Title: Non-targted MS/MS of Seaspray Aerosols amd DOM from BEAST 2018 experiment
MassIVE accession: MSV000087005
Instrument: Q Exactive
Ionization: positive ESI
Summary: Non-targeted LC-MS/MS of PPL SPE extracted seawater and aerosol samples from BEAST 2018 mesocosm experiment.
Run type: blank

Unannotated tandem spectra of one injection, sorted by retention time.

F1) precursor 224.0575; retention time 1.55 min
Abundant: 224.058
Less abundant: 113.963 141.958 155.974 159.968 177.955 186.085 187.092 200.971
Low abundance: 109.071 131.973 132.958 137.963 153.958 156.981 159.945 174.992 182.984

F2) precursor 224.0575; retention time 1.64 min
Abundant: 224.058
Less abundant: 113.963 131.973 141.958 155.974 159.968 177.955 186.085 187.092 200.971
Low abundance: 90.947 109.071 114.947 132.958 137.963 153.958 154.989 156.981 159.945 174.990 182.961 182.984

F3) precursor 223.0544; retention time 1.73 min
Abundant: 223.054
Less abundant: 185.081 186.089
Low abundance: 108.067

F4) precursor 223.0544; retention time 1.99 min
Abundant: 223.054
Less abundant: 185.081 186.089
Low abundance: 108.067 149.022 158.971 176.981 199.995

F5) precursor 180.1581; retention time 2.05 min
Abundant: 97.991 116.001
Less abundant: 84.959 134.011
Low abundance: 113.963 116.971 128.950 139.017

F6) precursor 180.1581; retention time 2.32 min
Abundant: 97.991 116.001
Less abundant: 134.011
Low abundance: 84.959 113.963 116.971 139.017 146.960

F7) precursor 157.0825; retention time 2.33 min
Abundant: 115.963 133.974 157.083
Less abundant: 92.948 97.991 116.001 126.955 133.949 144.965 151.960
Low abundance: 86.973 88.952 105.954 123.965 134.012

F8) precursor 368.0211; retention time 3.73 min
Abundant: 286.049 304.154
Less abundant: 182.083 212.104 213.112 285.042
Low abundance: 181.075 197.093 287.128 300.028 303.052 318.039

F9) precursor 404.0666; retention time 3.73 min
Abundant: 353.057 363.041 371.067
Less abundant: 208.038 335.046 381.052
Low abundance: 226.049 317.034 376.073 394.083 404.067

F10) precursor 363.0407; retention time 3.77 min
Abundant: 353.057 363.041
Less abundant: 208.038 226.049 335.046
Low abundance: 84.959 180.043 198.054 317.034

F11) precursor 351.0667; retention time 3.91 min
Abundant: 205.083 351.067
Less abundant: 173.094
Low abundance: 287.105

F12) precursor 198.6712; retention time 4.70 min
Abundant: 125.002 158.002
Less abundant: 97.007 106.991 176.012
Low abundance: 91.054 126.955 134.972 144.965 148.018
